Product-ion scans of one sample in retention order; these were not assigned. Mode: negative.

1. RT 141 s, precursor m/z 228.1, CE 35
144.0 (5.27), 162.2 (36.84), 163.4 (22.80), 166.5 (45.60), 167.5 (100.00), 168.4 (12.29), 179.6 (15.79), 181.0 (5.27), 183.4 (47.36), 185.3 (14.03), 188.2 (8.77), 207.6 (57.93)

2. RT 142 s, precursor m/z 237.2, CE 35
110.3 (22.58), 130.4 (79.58), 131.3 (23.65), 132.3 (30.11), 152.3 (61.26), 180.6 (19.35), 190.6 (20.42), 192.7 (25.79), 196.3 (22.58), 200.7 (35.49), 201.4 (63.44), 202.2 (20.42), 208.4 (90.32), 216.4 (100.00)

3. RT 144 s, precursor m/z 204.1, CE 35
129.2 (11.51), 133.4 (7.52), 143.2 (9.30), 144.0 (11.95), 157.4 (14.17), 159.8 (11.95), 166.2 (100.00), 166.9 (23.45), 167.4 (8.85), 168.3 (45.14), 185.2 (10.62), 204.1 (66.83)

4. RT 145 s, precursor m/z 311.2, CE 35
142.2 (22.46), 154.5 (22.46), 178.4 (60.64), 180.7 (23.58), 194.3 (23.58), 202.3 (34.83), 220.2 (35.95), 226.4 (53.90), 230.4 (26.95), 250.4 (26.95), 266.5 (33.69), 270.5 (57.27), 290.3 (59.55), 292.6 (100.00)

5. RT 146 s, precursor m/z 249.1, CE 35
164.4 (24.24), 180.5 (19.70), 204.4 (19.70), 208.5 (24.24), 220.4 (12.12), 228.3 (100.00), 230.4 (12.12), 249.4 (84.84)

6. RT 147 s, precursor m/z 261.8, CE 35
171.4 (10.61), 205.3 (11.06), 213.4 (4.03), 223.1 (100.00), 225.1 (4.48), 225.6 (4.03)

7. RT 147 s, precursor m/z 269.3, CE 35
116.3 (29.28), 146.4 (36.61), 162.6 (30.50), 164.3 (65.87), 182.5 (23.17), 184.6 (42.70), 200.3 (17.09), 205.9 (36.61), 208.4 (34.17), 222.5 (15.86), 228.4 (69.57), 240.3 (29.28), 248.2 (100.00), 250.5 (31.72)

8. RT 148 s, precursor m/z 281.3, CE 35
112.2 (32.26), 160.3 (45.16), 162.3 (35.47), 176.3 (33.86), 196.4 (59.67), 212.2 (16.13), 216.3 (53.21), 220.8 (38.70), 232.1 (53.21), 236.5 (100.00), 240.5 (33.86), 245.4 (82.31), 260.4 (75.77), 281.2 (46.79)

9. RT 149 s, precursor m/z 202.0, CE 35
141.0 (4.16), 164.1 (100.00), 165.1 (7.12), 166.2 (35.62), 202.0 (24.64)

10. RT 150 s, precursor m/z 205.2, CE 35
116.2 (63.16), 120.2 (39.49), 125.4 (73.72), 128.4 (21.05), 140.4 (21.05), 144.3 (68.42), 146.5 (21.05), 156.3 (57.91), 160.3 (28.95), 164.3 (63.16), 164.9 (94.79), 176.4 (15.79), 184.3 (100.00), 205.4 (57.91)

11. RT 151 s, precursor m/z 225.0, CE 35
116.2 (8.70), 120.1 (13.78), 128.3 (23.21), 132.3 (9.42), 136.3 (15.23), 140.3 (30.45), 164.2 (16.67), 178.1 (12.32), 180.4 (18.12), 184.4 (29.73), 204.2 (100.00), 205.2 (7.25), 206.3 (28.99), 207.1 (11.60)

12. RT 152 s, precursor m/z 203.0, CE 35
108.2 (8.51), 116.2 (56.07), 118.1 (18.44), 132.4 (9.94), 138.2 (52.50), 140.3 (26.25), 154.2 (28.38), 154.8 (12.78), 156.6 (49.65), 158.5 (59.61), 160.4 (13.49), 174.3 (24.13), 182.4 (100.00), 184.3 (53.23)

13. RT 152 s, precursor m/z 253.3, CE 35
124.5 (9.33), 144.5 (6.74), 192.3 (7.14), 199.4 (9.12), 204.4 (7.34), 208.6 (19.04), 214.6 (13.49), 217.2 (100.00), 232.2 (5.16), 232.5 (14.09), 234.6 (8.73)

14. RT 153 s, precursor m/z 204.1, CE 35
101.3 (9.48), 124.1 (8.42), 143.2 (58.96), 155.5 (15.79), 157.1 (35.81), 157.6 (6.32), 159.4 (8.42), 166.2 (71.63), 166.8 (7.37), 167.4 (4.21), 168.2 (16.84), 173.4 (7.37), 204.2 (100.00)

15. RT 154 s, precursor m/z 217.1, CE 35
110.3 (18.43), 112.4 (38.17), 122.2 (15.79), 132.6 (100.00), 136.4 (27.63), 139.7 (23.68), 148.5 (57.90), 152.3 (52.63), 156.4 (63.17), 169.2 (19.75), 170.5 (47.37), 176.3 (76.33), 188.2 (18.43), 196.2 (43.43)

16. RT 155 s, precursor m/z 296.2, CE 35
163.4 (100.00), 177.2 (21.12), 179.5 (21.12), 191.6 (29.57), 199.5 (50.66), 227.3 (23.93), 231.4 (68.97), 235.3 (43.62), 251.5 (63.32), 255.2 (64.74), 259.3 (63.32), 275.4 (25.33), 276.2 (25.33), 277.5 (92.89)

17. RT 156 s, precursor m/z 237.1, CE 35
130.4 (45.97), 132.3 (14.43), 152.2 (30.47), 153.2 (25.67), 166.7 (16.04), 170.4 (10.69), 192.4 (11.22), 193.7 (13.90), 196.4 (28.33), 200.4 (12.83), 208.5 (43.31), 216.4 (100.00), 218.2 (8.55), 237.3 (25.67)

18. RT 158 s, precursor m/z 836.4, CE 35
340.6 (33.74), 368.2 (22.50), 400.3 (31.25), 418.6 (15.00), 422.7 (25.00), 439.4 (26.25), 446.5 (16.25), 454.4 (17.50), 478.5 (17.50), 517.7 (18.75), 652.5 (18.75), 682.7 (15.00), 816.7 (31.25), 836.4 (100.00)

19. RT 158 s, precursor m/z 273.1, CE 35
142.3 (25.17), 168.4 (49.66), 170.4 (36.44), 188.2 (15.24), 192.4 (14.57), 200.7 (19.21), 204.3 (41.71), 208.4 (70.89), 212.3 (18.54), 226.4 (52.33), 228.3 (20.53), 232.4 (100.00), 252.6 (77.47), 254.2 (35.75)

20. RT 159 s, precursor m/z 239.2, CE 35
130.1 (5.79), 142.3 (4.03), 154.4 (20.91), 163.4 (4.53), 170.3 (6.05), 174.5 (7.56), 178.3 (15.36), 194.4 (100.00), 198.5 (16.61), 200.7 (6.05), 210.5 (5.04), 218.3 (9.06), 218.7 (4.78), 220.5 (4.78)

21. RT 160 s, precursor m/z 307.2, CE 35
152.3 (34.50), 182.4 (35.93), 192.5 (28.17), 202.5 (33.10), 214.3 (88.04), 214.8 (43.66), 216.5 (52.11), 220.2 (38.04), 222.4 (33.10), 242.3 (49.31), 246.4 (34.50), 260.4 (37.33), 266.5 (100.00), 286.3 (90.18)

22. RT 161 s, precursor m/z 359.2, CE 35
132.3 (15.74), 206.4 (14.56), 214.3 (12.99), 238.6 (13.77), 254.4 (81.90), 274.3 (18.51), 278.3 (20.86), 298.4 (35.82), 312.6 (90.52), 318.4 (100.00), 330.5 (16.92), 338.5 (88.97), 340.4 (12.60), 359.2 (23.62)

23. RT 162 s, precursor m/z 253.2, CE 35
146.4 (20.54), 148.4 (43.84), 155.3 (12.33), 168.4 (30.14), 184.1 (16.44), 188.8 (16.44), 190.4 (26.02), 208.7 (57.49), 212.2 (13.69), 214.4 (64.41), 224.3 (28.75), 232.3 (100.00), 234.6 (23.28), 253.3 (28.75)

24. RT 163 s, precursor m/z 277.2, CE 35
132.2 (8.80), 152.5 (5.60), 188.5 (5.60), 192.3 (100.00), 196.3 (9.60), 212.3 (16.40), 213.3 (22.39), 216.4 (24.80), 228.3 (26.40), 236.2 (6.80), 236.6 (6.00), 248.4 (6.40), 256.4 (24.40), 258.4 (9.60)

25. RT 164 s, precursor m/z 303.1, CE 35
154.4 (28.58), 170.3 (27.38), 178.4 (32.75), 195.9 (36.90), 196.5 (63.10), 198.4 (63.67), 218.3 (23.21), 220.4 (44.67), 222.3 (57.73), 238.5 (44.67), 242.5 (23.21), 254.4 (41.66), 256.4 (36.31), 282.4 (100.00)

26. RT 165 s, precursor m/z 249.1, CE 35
116.2 (19.50), 136.1 (25.61), 144.5 (18.30), 178.1 (8.54), 182.4 (8.54), 184.3 (10.97), 189.5 (29.26), 197.1 (9.75), 204.1 (9.75), 204.5 (41.46), 208.4 (100.00), 220.0 (9.75), 228.4 (71.91)

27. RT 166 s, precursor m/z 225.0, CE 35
152.2 (4.35), 154.9 (8.69), 159.9 (7.24), 164.4 (28.26), 176.3 (15.21), 178.5 (5.07), 180.4 (15.94), 182.6 (8.69), 184.2 (5.80), 196.3 (11.59), 204.3 (100.00), 206.3 (45.66), 225.3 (13.77)

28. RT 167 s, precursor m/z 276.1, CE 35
140.4 (12.50), 172.0 (28.14), 179.2 (75.03), 190.9 (37.51), 215.3 (100.00), 255.3 (59.38), 257.3 (43.79), 260.6 (21.89)

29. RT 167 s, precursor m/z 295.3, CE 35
134.4 (22.22), 146.3 (19.99), 170.5 (84.42), 178.4 (22.22), 206.6 (35.53), 210.2 (37.76), 226.5 (53.31), 230.4 (62.22), 234.3 (100.00), 250.5 (62.22), 254.3 (57.76), 255.4 (93.27), 274.2 (26.66), 276.5 (55.54)

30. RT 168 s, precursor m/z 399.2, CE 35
234.3 (17.43), 246.2 (23.24), 254.5 (20.34), 274.3 (22.66), 298.3 (27.31), 300.1 (22.08), 310.5 (26.14), 314.4 (19.18), 318.6 (64.50), 330.4 (18.01), 334.3 (23.82), 338.4 (100.00), 358.4 (70.91), 378.3 (54.04)

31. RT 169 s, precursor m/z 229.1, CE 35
138.1 (10.20), 140.3 (21.42), 144.5 (33.68), 156.3 (10.20), 160.4 (77.57), 166.9 (18.36), 168.4 (22.45), 180.4 (29.58), 182.5 (100.00), 184.3 (36.72), 188.3 (54.09), 208.3 (82.67), 210.2 (37.74), 229.3 (29.58)

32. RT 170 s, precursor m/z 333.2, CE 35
144.6 (17.09), 164.4 (15.38), 168.6 (29.06), 180.4 (15.38), 204.4 (17.93), 208.3 (56.38), 222.4 (29.06), 228.4 (37.59), 244.5 (15.38), 248.3 (40.15), 264.2 (38.43), 292.4 (39.28), 312.4 (100.00), 314.5 (20.50)

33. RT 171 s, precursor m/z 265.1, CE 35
109.4 (20.83), 112.3 (36.43), 130.3 (21.86), 132.2 (19.77), 156.3 (14.58), 156.9 (14.58), 180.4 (16.67), 184.4 (37.47), 196.4 (31.23), 204.3 (22.90), 216.3 (15.62), 224.3 (35.39), 236.4 (28.10), 244.4 (100.00)

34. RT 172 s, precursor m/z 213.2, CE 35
150.4 (6.81), 156.5 (5.24), 164.3 (4.71), 168.2 (5.24), 172.6 (24.09), 192.5 (35.61), 193.3 (6.81), 197.3 (100.00), 213.5 (23.56)

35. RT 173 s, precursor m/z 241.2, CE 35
116.3 (64.21), 132.3 (94.04), 152.3 (25.18), 154.2 (48.99), 156.3 (34.44), 160.2 (22.52), 172.6 (25.83), 178.6 (29.15), 180.5 (31.78), 192.4 (38.41), 194.3 (20.53), 196.5 (100.00), 200.5 (44.36), 220.3 (97.99)

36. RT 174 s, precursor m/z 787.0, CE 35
354.3 (31.57), 364.3 (78.96), 426.4 (44.73), 436.5 (50.00), 466.5 (36.84), 470.4 (84.23), 486.5 (100.00), 488.4 (42.11), 502.6 (47.36), 519.8 (60.55), 544.4 (36.84), 582.7 (71.04), 648.7 (76.32), 766.7 (84.23)

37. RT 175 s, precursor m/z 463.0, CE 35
274.2 (27.78), 298.5 (83.33), 316.2 (39.68), 318.4 (100.00), 320.5 (42.06), 330.8 (29.37), 338.5 (88.10), 342.4 (27.78), 362.2 (44.44), 374.3 (35.71), 382.4 (44.44), 402.5 (77.78), 422.5 (80.16), 442.4 (85.71)

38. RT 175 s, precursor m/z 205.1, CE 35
116.3 (37.09), 120.3 (58.22), 122.5 (7.98), 132.3 (5.16), 136.4 (15.96), 144.4 (15.49), 158.2 (24.41), 160.3 (7.98), 160.9 (6.57), 162.6 (9.86), 164.4 (100.00), 176.4 (24.88), 184.5 (56.34), 189.8 (4.22)

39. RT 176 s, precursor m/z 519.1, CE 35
294.2 (23.30), 306.5 (65.10), 310.4 (33.57), 314.6 (37.00), 316.6 (41.09), 328.5 (38.37), 334.4 (100.00), 345.4 (58.23), 354.3 (49.32), 374.4 (71.91), 394.4 (38.37), 458.4 (64.42), 472.6 (32.21), 498.5 (49.32)

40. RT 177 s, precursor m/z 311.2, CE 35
112.2 (17.64), 186.3 (18.55), 204.6 (26.23), 206.2 (14.02), 226.6 (37.53), 249.6 (14.92), 250.4 (25.34), 262.1 (18.99), 266.5 (15.38), 270.3 (32.55), 274.2 (100.00), 290.4 (28.94), 292.3 (43.43), 292.9 (35.74)

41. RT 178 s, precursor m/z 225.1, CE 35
110.3 (4.29), 116.4 (5.72), 120.2 (11.91), 156.4 (14.77), 164.6 (7.62), 178.6 (11.43), 180.4 (7.15), 181.0 (5.72), 184.5 (8.10), 196.5 (4.77), 204.4 (100.00), 205.4 (8.10), 206.0 (11.43), 206.3 (18.58)

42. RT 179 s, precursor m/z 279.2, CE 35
177.0 (34.98), 194.1 (12.11), 194.6 (18.84), 210.7 (12.11), 214.3 (17.94), 218.6 (24.23), 220.5 (12.56), 232.5 (100.00), 233.3 (13.90), 234.3 (11.22), 238.4 (31.39), 250.3 (17.49), 258.2 (39.48), 260.6 (13.90)

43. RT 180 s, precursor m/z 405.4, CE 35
171.5 (93.69), 172.3 (43.17), 185.5 (100.00), 260.4 (71.59), 280.3 (40.01), 298.3 (33.70), 300.3 (60.02), 306.5 (32.64), 336.3 (27.37), 338.4 (30.54), 344.4 (56.86), 358.6 (90.53), 364.3 (83.18), 384.5 (38.95)

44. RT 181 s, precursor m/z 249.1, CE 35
160.3 (7.14), 164.4 (13.39), 178.5 (33.04), 180.4 (6.25), 182.2 (12.50), 204.3 (27.68), 208.3 (8.93), 220.5 (5.36), 228.4 (100.00)

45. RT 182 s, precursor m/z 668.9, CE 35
306.3 (45.21), 330.4 (38.35), 370.5 (49.32), 376.5 (30.13), 400.5 (35.62), 404.6 (31.52), 440.4 (72.61), 444.3 (39.72), 480.4 (45.21), 484.5 (50.68), 600.6 (36.99), 628.6 (32.89), 648.5 (35.62), 668.5 (100.00)

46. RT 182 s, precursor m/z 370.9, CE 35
136.1 (5.38), 162.3 (4.51), 207.4 (10.48), 226.3 (4.22), 266.4 (6.55), 302.5 (7.57), 304.5 (7.57), 306.3 (11.50), 310.5 (22.85), 322.6 (8.01), 326.5 (5.53), 330.4 (30.86), 350.5 (34.92), 352.3 (100.00)

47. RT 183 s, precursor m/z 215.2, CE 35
144.6 (10.39), 154.2 (17.54), 155.4 (42.87), 156.3 (100.00), 157.3 (19.48), 186.3 (10.39), 194.4 (18.19)

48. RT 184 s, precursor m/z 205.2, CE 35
102.3 (20.36), 116.4 (62.81), 120.4 (35.36), 136.0 (18.57), 140.3 (100.00), 144.4 (33.61), 154.4 (15.92), 156.4 (23.00), 158.4 (29.20), 160.3 (51.29), 164.4 (96.45), 176.4 (55.71), 184.3 (84.02)

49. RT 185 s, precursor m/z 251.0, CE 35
120.2 (9.70), 142.6 (10.45), 155.8 (33.61), 164.0 (8.95), 166.3 (14.17), 178.3 (10.45), 182.3 (34.33), 186.9 (22.38), 190.2 (29.11), 202.5 (26.12), 206.4 (16.41), 210.3 (97.03), 214.6 (54.48), 230.3 (100.00)

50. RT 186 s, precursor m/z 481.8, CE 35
204.3 (100.00), 224.4 (71.29), 225.5 (9.69), 244.2 (9.11), 248.2 (9.69), 308.5 (11.24), 317.5 (9.69), 337.4 (12.21), 357.5 (10.66), 401.4 (15.11), 441.4 (10.85), 461.5 (12.40), 463.6 (13.76), 481.5 (24.22)

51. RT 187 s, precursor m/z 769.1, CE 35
298.4 (52.39), 346.2 (64.31), 358.7 (47.61), 395.1 (100.00), 408.4 (52.39), 412.4 (61.91), 472.3 (66.65), 544.6 (90.48), 546.5 (64.31), 584.3 (47.61), 708.6 (61.91), 728.8 (47.61), 748.6 (47.61), 768.7 (100.00)

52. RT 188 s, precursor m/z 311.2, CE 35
164.4 (12.76), 198.4 (17.87), 202.2 (25.53), 210.2 (10.64), 222.3 (12.76), 226.7 (10.21), 240.3 (30.63), 242.3 (19.99), 250.3 (18.72), 266.4 (15.74), 270.2 (39.98), 274.2 (91.88), 290.4 (41.26), 292.3 (100.00)

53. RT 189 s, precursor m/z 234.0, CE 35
148.8 (18.93), 185.6 (10.65), 187.4 (14.19), 189.4 (8.87), 205.4 (14.19), 213.5 (24.24), 215.2 (100.00), 216.6 (8.87)

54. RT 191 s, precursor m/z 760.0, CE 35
313.9 (41.67), 318.3 (66.65), 340.7 (100.00), 383.5 (33.33), 394.4 (45.83), 422.3 (50.00), 433.4 (37.50), 441.4 (87.50), 449.4 (45.83), 467.4 (66.65), 477.5 (41.67), 495.6 (75.00), 509.5 (58.35), 569.0 (75.00)

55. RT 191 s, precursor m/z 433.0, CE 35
164.4 (7.09), 171.3 (42.92), 213.6 (100.00), 308.5 (16.22), 310.3 (8.45), 326.7 (11.82), 328.5 (10.48), 332.5 (9.12), 344.8 (44.95), 352.3 (11.49), 372.3 (26.34), 392.4 (23.65), 412.4 (12.84), 414.2 (10.81)

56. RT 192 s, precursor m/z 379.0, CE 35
180.5 (18.18), 182.6 (21.83), 196.2 (13.64), 206.3 (21.83), 230.3 (19.99), 244.8 (10.91), 273.9 (18.18), 274.6 (22.74), 298.4 (12.73), 299.0 (21.83), 318.6 (50.93), 332.4 (13.64), 338.3 (30.92), 358.4 (100.00)

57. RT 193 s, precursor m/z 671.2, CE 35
334.3 (58.72), 336.5 (52.91), 366.4 (44.95), 396.3 (58.00), 400.7 (43.51), 420.4 (42.04), 446.4 (100.00), 464.5 (46.38), 466.4 (99.33), 486.4 (93.51), 530.6 (46.38), 610.7 (52.19), 650.7 (69.59), 652.6 (56.53)

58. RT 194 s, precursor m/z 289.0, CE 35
114.4 (12.73), 128.5 (12.27), 164.7 (8.64), 180.3 (15.45), 196.3 (10.91), 204.4 (12.27), 220.5 (16.82), 232.5 (100.00), 234.3 (40.45), 242.3 (32.74), 244.5 (17.27), 248.4 (13.18), 268.3 (23.63), 289.1 (7.27)

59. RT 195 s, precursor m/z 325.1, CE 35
150.2 (9.44), 166.8 (10.03), 174.4 (5.90), 192.5 (10.62), 208.3 (6.79), 212.7 (9.73), 220.3 (12.38), 240.5 (10.91), 244.4 (15.93), 256.5 (10.03), 264.3 (13.57), 284.4 (29.21), 304.4 (100.00), 306.4 (20.35)

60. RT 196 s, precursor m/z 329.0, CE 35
112.3 (17.01), 174.4 (11.93), 180.5 (13.72), 204.4 (11.93), 224.3 (16.41), 228.2 (16.71), 240.4 (17.30), 274.3 (12.23), 280.3 (13.42), 282.6 (28.64), 284.5 (18.79), 288.3 (36.10), 308.4 (100.00), 329.4 (23.57)

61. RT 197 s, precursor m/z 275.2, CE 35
140.3 (22.42), 142.5 (38.79), 146.3 (27.58), 158.5 (31.90), 162.6 (25.00), 170.4 (55.16), 182.2 (20.69), 190.5 (54.28), 206.4 (28.45), 214.5 (17.24), 232.4 (34.48), 234.6 (73.27), 254.4 (100.00), 256.3 (35.36)

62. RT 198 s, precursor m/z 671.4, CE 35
322.3 (28.20), 324.4 (87.16), 366.5 (30.76), 370.7 (30.76), 374.3 (66.65), 384.7 (28.20), 388.6 (30.76), 396.6 (30.76), 418.5 (30.76), 422.3 (33.33), 425.3 (100.00), 426.5 (51.27), 442.3 (76.90), 539.1 (30.76)

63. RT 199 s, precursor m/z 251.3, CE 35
146.2 (33.58), 164.4 (30.77), 166.2 (16.08), 178.6 (18.88), 180.4 (12.59), 182.4 (37.09), 186.5 (23.09), 190.4 (36.35), 206.4 (40.56), 210.4 (74.87), 214.5 (100.00), 222.5 (12.59), 230.3 (42.67), 251.3 (45.47)

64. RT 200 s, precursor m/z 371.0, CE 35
162.7 (7.82), 180.4 (11.45), 207.1 (10.50), 226.2 (8.01), 246.2 (12.78), 248.3 (5.73), 266.4 (8.59), 270.7 (5.73), 290.4 (6.11), 302.6 (6.30), 310.4 (31.68), 330.4 (36.83), 350.4 (32.99), 352.2 (100.00)

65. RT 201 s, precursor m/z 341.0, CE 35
167.3 (26.58), 192.4 (18.75), 202.7 (14.07), 216.4 (100.00), 236.2 (70.33), 236.6 (17.97), 238.7 (17.19), 240.3 (15.62), 276.5 (21.10), 280.4 (64.06), 294.5 (15.62), 300.4 (67.22), 320.4 (92.22), 322.8 (15.62)

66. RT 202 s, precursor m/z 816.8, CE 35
298.2 (25.93), 316.2 (32.59), 338.5 (25.93), 408.4 (26.66), 416.3 (32.59), 572.6 (35.55), 612.5 (31.10), 632.6 (29.64), 652.6 (38.53), 672.7 (26.66), 712.5 (41.48), 756.8 (30.37), 796.7 (46.66), 816.8 (100.00)

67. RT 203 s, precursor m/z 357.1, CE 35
162.3 (49.15), 192.4 (57.89), 193.3 (25.45), 200.8 (5.27), 232.2 (7.90), 236.2 (7.02), 254.2 (5.27), 269.0 (10.53), 288.4 (7.90), 292.3 (12.29), 296.5 (28.94), 312.5 (17.55), 316.5 (100.00), 336.4 (46.51)

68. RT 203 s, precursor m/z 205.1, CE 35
116.4 (52.12), 120.3 (100.00), 136.3 (13.20), 140.3 (38.18), 144.5 (14.59), 154.2 (15.29), 158.3 (18.75), 160.5 (34.04), 162.1 (12.50), 164.3 (97.24), 176.3 (35.42), 184.3 (45.15), 186.4 (15.29), 205.3 (46.53)

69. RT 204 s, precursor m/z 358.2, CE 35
142.2 (46.62), 162.6 (40.91), 184.6 (65.91), 192.4 (95.51), 193.4 (93.23), 209.7 (27.26), 213.7 (43.19), 275.1 (31.81), 293.5 (57.95), 297.2 (39.78), 311.4 (36.36), 313.3 (29.55), 317.5 (100.00), 337.4 (71.62)

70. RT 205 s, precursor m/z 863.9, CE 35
304.8 (16.66), 379.4 (11.11), 401.3 (22.22), 413.3 (16.66), 418.2 (22.22), 557.6 (16.66), 599.8 (100.00), 799.5 (88.87), 823.9 (66.65), 825.8 (16.66), 845.7 (44.43)

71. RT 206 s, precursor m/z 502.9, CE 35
318.5 (58.74), 328.4 (26.25), 336.4 (31.88), 338.4 (57.52), 358.4 (80.62), 378.5 (21.25), 382.3 (29.37), 396.4 (21.88), 398.5 (30.00), 422.5 (32.50), 442.4 (29.37), 462.4 (71.88), 482.4 (28.76), 502.5 (100.00)

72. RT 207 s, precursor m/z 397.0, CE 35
224.3 (13.80), 232.3 (18.50), 252.4 (26.65), 272.4 (22.59), 274.2 (12.86), 290.4 (16.62), 306.5 (20.38), 308.4 (17.57), 312.4 (41.73), 316.4 (65.24), 336.4 (52.05), 356.5 (100.00), 376.4 (97.57), 378.4 (18.81)

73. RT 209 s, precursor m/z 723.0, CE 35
426.4 (41.28), 450.5 (38.38), 454.5 (63.96), 458.4 (37.21), 460.4 (38.38), 478.4 (30.81), 480.5 (51.76), 498.5 (40.11), 518.7 (58.74), 578.5 (33.13), 642.7 (43.02), 682.7 (43.02), 702.7 (35.47), 722.6 (100.00)

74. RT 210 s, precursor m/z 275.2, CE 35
126.1 (10.00), 140.2 (21.11), 142.2 (27.79), 170.4 (47.80), 190.2 (16.66), 194.5 (8.89), 206.4 (15.55), 210.6 (18.34), 214.4 (18.89), 230.3 (25.56), 232.4 (12.22), 234.3 (14.45), 254.3 (100.00), 275.4 (19.99)

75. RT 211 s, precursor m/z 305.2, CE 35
154.3 (100.00), 178.4 (34.90), 180.4 (28.56), 182.4 (26.17), 198.4 (23.78), 200.6 (23.78), 220.3 (85.63), 224.3 (44.40), 240.5 (38.86), 244.3 (49.18), 260.4 (19.82), 264.3 (45.98), 284.3 (48.39), 286.8 (26.17)

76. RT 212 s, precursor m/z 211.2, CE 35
112.6 (20.68), 142.0 (8.05), 146.4 (28.74), 154.2 (9.19), 155.2 (16.10), 155.7 (18.39), 164.8 (9.19), 166.5 (88.50), 170.4 (63.20), 171.1 (27.59), 172.7 (60.94), 182.3 (13.79), 190.4 (100.00), 211.2 (8.05)

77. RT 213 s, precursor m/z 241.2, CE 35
116.4 (10.00), 132.4 (30.01), 136.3 (28.35), 150.3 (9.17), 151.1 (6.67), 154.3 (13.33), 156.5 (10.00), 157.4 (9.17), 172.5 (11.67), 196.5 (35.00), 200.5 (7.50), 220.4 (100.00), 222.3 (10.00), 241.3 (10.00)

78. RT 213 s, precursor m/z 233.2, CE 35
134.0 (4.55), 172.3 (13.63), 184.3 (6.06), 186.4 (30.00), 188.5 (11.81), 192.5 (6.66), 212.4 (11.21), 214.3 (100.00), 215.1 (10.00)

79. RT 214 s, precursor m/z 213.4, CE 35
124.4 (1.25), 152.6 (1.11), 155.3 (9.84), 156.0 (1.66), 168.4 (9.43), 169.3 (1.11), 192.3 (10.68), 197.4 (24.55), 213.4 (100.00)

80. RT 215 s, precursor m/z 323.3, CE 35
128.0 (15.59), 147.3 (22.09), 149.8 (14.94), 170.3 (21.45), 178.3 (14.94), 192.2 (15.59), 198.3 (18.19), 218.3 (22.09), 220.3 (26.64), 242.5 (15.59), 258.3 (27.94), 282.3 (83.84), 302.4 (100.00), 323.6 (13.65)

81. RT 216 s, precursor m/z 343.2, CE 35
112.0 (16.67), 118.3 (19.62), 134.3 (16.67), 218.5 (17.65), 222.2 (26.47), 230.4 (17.65), 238.3 (17.65), 282.7 (27.46), 294.3 (14.71), 296.8 (24.53), 302.4 (93.15), 322.5 (100.00), 324.5 (21.58), 343.3 (24.53)

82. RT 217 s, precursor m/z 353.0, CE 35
188.3 (42.93), 204.5 (17.80), 208.5 (13.08), 228.3 (22.50), 236.3 (13.61), 244.5 (12.05), 248.4 (54.99), 264.6 (12.05), 272.4 (22.50), 274.3 (13.08), 292.2 (15.71), 312.5 (76.98), 332.4 (100.00), 334.4 (36.64)

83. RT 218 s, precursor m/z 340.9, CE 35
167.5 (21.80), 192.2 (12.83), 196.5 (29.48), 204.2 (11.54), 216.4 (66.02), 234.2 (17.31), 236.4 (25.00), 238.3 (23.08), 254.6 (16.03), 256.1 (15.38), 280.3 (23.08), 294.6 (13.46), 300.5 (39.09), 320.5 (100.00)

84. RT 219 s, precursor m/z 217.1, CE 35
128.3 (30.00), 132.3 (60.00), 136.5 (36.68), 146.5 (10.00), 152.2 (53.35), 155.5 (20.00), 156.2 (71.70), 166.2 (40.00), 170.2 (33.35), 176.3 (43.35), 180.5 (13.34), 188.2 (13.34), 196.4 (100.00), 201.4 (25.00)

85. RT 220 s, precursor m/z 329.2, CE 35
112.4 (48.79), 164.5 (20.12), 200.3 (11.59), 204.2 (14.64), 224.2 (15.86), 232.5 (13.42), 268.0 (15.86), 268.6 (23.18), 282.7 (18.90), 284.4 (22.56), 288.4 (39.03), 300.3 (32.94), 308.3 (100.00), 310.4 (24.39)

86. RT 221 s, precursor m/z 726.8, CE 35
362.4 (67.38), 368.5 (60.89), 371.5 (52.20), 408.5 (71.73), 414.5 (56.54), 416.3 (45.65), 458.5 (56.54), 482.4 (41.31), 492.4 (45.65), 522.4 (41.31), 542.5 (78.27), 562.5 (41.31), 586.6 (47.83), 726.7 (100.00)

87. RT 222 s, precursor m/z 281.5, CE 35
112.3 (7.84), 153.1 (27.47), 167.4 (7.84), 177.3 (7.84), 192.5 (23.53), 196.5 (25.50), 216.4 (15.69), 217.2 (12.75), 221.4 (45.09), 235.4 (7.84), 240.3 (16.66), 241.4 (11.77), 261.5 (24.51), 281.4 (100.00)

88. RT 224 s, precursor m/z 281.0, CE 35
110.2 (12.37), 136.4 (15.46), 156.3 (24.74), 164.2 (12.37), 192.4 (48.46), 194.1 (19.58), 200.4 (18.55), 216.5 (46.41), 220.4 (18.55), 221.4 (24.74), 232.3 (24.74), 234.3 (36.07), 240.2 (40.21), 260.4 (100.00)

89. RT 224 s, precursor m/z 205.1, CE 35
116.4 (44.84), 120.3 (50.00), 124.4 (14.27), 136.4 (11.21), 140.3 (46.92), 144.4 (10.20), 156.3 (19.38), 159.1 (35.71), 160.4 (20.40), 164.4 (100.00), 165.2 (4.08), 176.3 (53.01), 184.4 (81.59), 185.4 (14.27)

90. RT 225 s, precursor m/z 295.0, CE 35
146.3 (18.18), 170.3 (27.27), 190.6 (19.32), 202.3 (30.69), 226.5 (18.18), 228.8 (34.10), 230.3 (64.84), 232.4 (23.87), 234.3 (19.32), 254.4 (60.23), 266.3 (18.18), 274.2 (38.64), 276.2 (100.00), 295.3 (28.42)

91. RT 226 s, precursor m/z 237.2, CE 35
122.6 (6.54), 130.4 (9.15), 132.3 (10.46), 148.5 (10.46), 152.3 (7.19), 166.5 (9.15), 168.2 (7.19), 172.6 (7.84), 192.5 (45.10), 196.3 (39.89), 208.5 (16.34), 216.4 (100.00), 237.3 (5.88)

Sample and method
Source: Mus musculus
Mass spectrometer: ABI Sciex 5500 QTrap
Genotype: Gpx4 knockout
Method: EMS with IDA, negative mode, C18
Time: embryonic day 18.5
Material: embryonic eye lens
Run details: chromatography: Reversed phase; Thermo Accucore C18 (100 x 4.6mm, 2um); sample source: Eye lens tissue
Dataset: Deficiency in glutathione peroxidase 4 (GPX4) results in abnormal lens development and newborn cataract
Repository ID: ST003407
